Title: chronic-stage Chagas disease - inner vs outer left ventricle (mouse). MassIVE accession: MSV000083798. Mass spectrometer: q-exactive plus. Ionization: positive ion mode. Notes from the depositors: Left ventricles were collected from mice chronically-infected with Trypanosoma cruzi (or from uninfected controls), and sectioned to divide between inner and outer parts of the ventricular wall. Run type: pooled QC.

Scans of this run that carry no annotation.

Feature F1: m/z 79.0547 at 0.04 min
m/z=50.0158, I=2 / m/z=51.0236, I=4 / m/z=53.0393, I=29 / m/z=66.8685, I=2 / m/z=75.6067, I=1 /
m/z=77.0391, I=8 / m/z=79.0547, I=100

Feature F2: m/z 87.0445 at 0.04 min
m/z=59.0498, I=16 / m/z=69.0340, I=7 / m/z=69.0705, I=30 / m/z=71.9058, I=3 / m/z=87.0444, I=100

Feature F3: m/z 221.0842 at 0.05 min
m/z=73.0473, I=55 / m/z=75.0264, I=2 / m/z=91.0577, I=100 / m/z=121.0648, I=2 / m/z=221.0843, I=27

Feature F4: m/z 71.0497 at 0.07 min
m/z=50.4877, I=2 / m/z=53.0392, I=22 / m/z=57.6125, I=3 / m/z=63.3910, I=2 / m/z=66.7200, I=2 /
m/z=69.3892, I=3 / m/z=71.0497, I=100

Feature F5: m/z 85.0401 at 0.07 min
m/z=57.0342, I=49 / m/z=57.0705, I=33 / m/z=65.0391, I=12 / m/z=67.0548, I=100 / m/z=85.0398, I=94

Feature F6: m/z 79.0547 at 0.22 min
m/z=53.0392, I=2 / m/z=56.9655, I=100 / m/z=58.5052, I=6 / m/z=67.5104, I=15 / m/z=76.5156, I=10 /
m/z=77.0133, I=3 / m/z=79.0547, I=7

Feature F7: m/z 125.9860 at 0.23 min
m/z=54.9126, I=5 / m/z=84.9601, I=29 / m/z=108.0114, I=100

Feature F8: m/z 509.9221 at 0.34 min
m/z=169.9856, I=100 / m/z=237.9728, I=14 / m/z=305.9599, I=40

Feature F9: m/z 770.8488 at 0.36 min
m/z=90.9770, I=100 / m/z=158.9638, I=50 / m/z=226.9510, I=65 / m/z=294.9382, I=6 / m/z=362.9254, I=35 /
m/z=430.9128, I=19

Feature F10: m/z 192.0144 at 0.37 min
m/z=60.0563, I=17 / m/z=62.9824, I=48 / m/z=102.9672, I=18 / m/z=114.0665, I=12 / m/z=147.0031, I=7 /
m/z=149.9926, I=63 / m/z=174.0137, I=26 / m/z=174.0332, I=8 / m/z=174.9975, I=26 / m/z=192.0118, I=100

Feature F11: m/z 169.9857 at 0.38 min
m/z=152.0219, I=28 / m/z=152.0505, I=1 / m/z=169.9855, I=100

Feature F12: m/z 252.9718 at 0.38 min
m/z=62.9824, I=3 / m/z=78.9562, I=3 / m/z=118.9871, I=3 / m/z=148.9609, I=21 / m/z=162.9763, I=6 /
m/z=184.8880, I=3 / m/z=184.9795, I=3 / m/z=185.0980, I=3 / m/z=234.9613, I=4 / m/z=252.9715, I=100

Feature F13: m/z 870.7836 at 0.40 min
m/z=90.9770, I=40 / m/z=106.9507, I=55 / m/z=122.9246, I=84 / m/z=154.9690, I=35 / m/z=169.9852, I=44 /
m/z=186.9117, I=100 / m/z=191.0402, I=63 / m/z=231.0062, I=40 / m/z=242.9251, I=50 / m/z=378.8998, I=46

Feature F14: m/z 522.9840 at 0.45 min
m/z=231.0057, I=15 / m/z=246.9795, I=100 / m/z=439.0226, I=5 / m/z=454.9961, I=70

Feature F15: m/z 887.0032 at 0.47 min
m/z=231.0056, I=21 / m/z=246.9795, I=70 / m/z=262.9533, I=95 / m/z=439.0223, I=12 / m/z=454.9961, I=100 /
m/z=470.9700, I=82 / m/z=663.0128, I=7 / m/z=678.9866, I=4

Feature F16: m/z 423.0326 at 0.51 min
m/z=62.9823, I=5 / m/z=103.0133, I=8 / m/z=132.9872, I=41 / m/z=147.0026, I=4 / m/z=231.0057, I=55 /
m/z=236.9976, I=100

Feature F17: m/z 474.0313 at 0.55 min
m/z=264.9507, I=6 / m/z=265.9541, I=6 / m/z=433.0044, I=16 / m/z=451.0159, I=100 / m/z=469.0265, I=28

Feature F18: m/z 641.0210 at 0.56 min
m/z=231.0057, I=100 / m/z=246.9796, I=48 / m/z=451.0168, I=4 / m/z=641.0208, I=95

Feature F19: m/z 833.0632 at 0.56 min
m/z=231.0057, I=100 / m/z=439.0222, I=19 / m/z=625.0439, I=59 / m/z=643.0552, I=3 / m/z=833.0586, I=4

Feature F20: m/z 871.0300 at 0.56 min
m/z=231.0058, I=56 / m/z=246.9796, I=62 / m/z=262.9536, I=4 / m/z=439.0224, I=37 / m/z=454.9963, I=100 /
m/z=647.0390, I=4 / m/z=663.0132, I=8

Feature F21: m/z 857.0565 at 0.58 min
m/z=231.0057, I=100 / m/z=232.0089, I=15 / m/z=233.0007, I=21 / m/z=439.0223, I=51 / m/z=440.0255, I=17 /
m/z=441.0202, I=44 / m/z=647.0410, I=3 / m/z=648.0401, I=2 / m/z=649.0376, I=9

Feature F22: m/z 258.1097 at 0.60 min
m/z=60.0814, I=7 / m/z=86.0968, I=16 / m/z=98.9844, I=2 / m/z=104.1072, I=100 / m/z=124.9998, I=22 /
m/z=184.0730, I=10 / m/z=258.1094, I=26

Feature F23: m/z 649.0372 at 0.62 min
m/z=231.0057, I=100 / m/z=232.0088, I=15 / m/z=233.0008, I=33 / m/z=439.0222, I=37 / m/z=440.0256, I=14 /
m/z=441.0202, I=69

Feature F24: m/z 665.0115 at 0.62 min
m/z=231.0057, I=67 / m/z=233.0007, I=12 / m/z=246.9796, I=63 / m/z=247.9824, I=10 / m/z=248.9768, I=57 /
m/z=439.0220, I=26 / m/z=441.0207, I=20 / m/z=454.9964, I=32 / m/z=455.9993, I=12 / m/z=456.9943, I=100

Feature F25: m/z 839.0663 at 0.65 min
m/z=154.9689, I=10 / m/z=164.9204, I=3 / m/z=231.0056, I=100 / m/z=246.9798, I=3 / m/z=439.0222, I=74 /
m/z=466.9964, I=9 / m/z=647.0390, I=11

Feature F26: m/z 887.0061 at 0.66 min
m/z=164.9205, I=2 / m/z=231.0056, I=27 / m/z=246.9795, I=69 / m/z=262.9533, I=88 / m/z=439.0214, I=14 /
m/z=454.9960, I=100 / m/z=470.9699, I=81 / m/z=663.0122, I=8 / m/z=678.9893, I=4

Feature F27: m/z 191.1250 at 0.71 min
m/z=60.0563, I=21 / m/z=84.0814, I=4 / m/z=88.0219, I=4 / m/z=90.0553, I=28 / m/z=105.9631, I=9 /
m/z=132.0767, I=100 / m/z=149.9525, I=3

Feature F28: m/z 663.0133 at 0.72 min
m/z=231.0058, I=51 / m/z=246.9796, I=94 / m/z=262.9537, I=4 / m/z=439.0224, I=34 / m/z=454.9963, I=100

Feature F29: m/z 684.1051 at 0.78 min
m/z=60.0563, I=80 / m/z=231.0057, I=94 / m/z=268.0738, I=2 / m/z=439.0223, I=100

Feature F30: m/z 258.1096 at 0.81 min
m/z=60.0814, I=7 / m/z=86.0968, I=17 / m/z=98.9843, I=3 / m/z=104.1072, I=100 / m/z=124.9997, I=21 /
m/z=184.0731, I=8 / m/z=258.1092, I=27
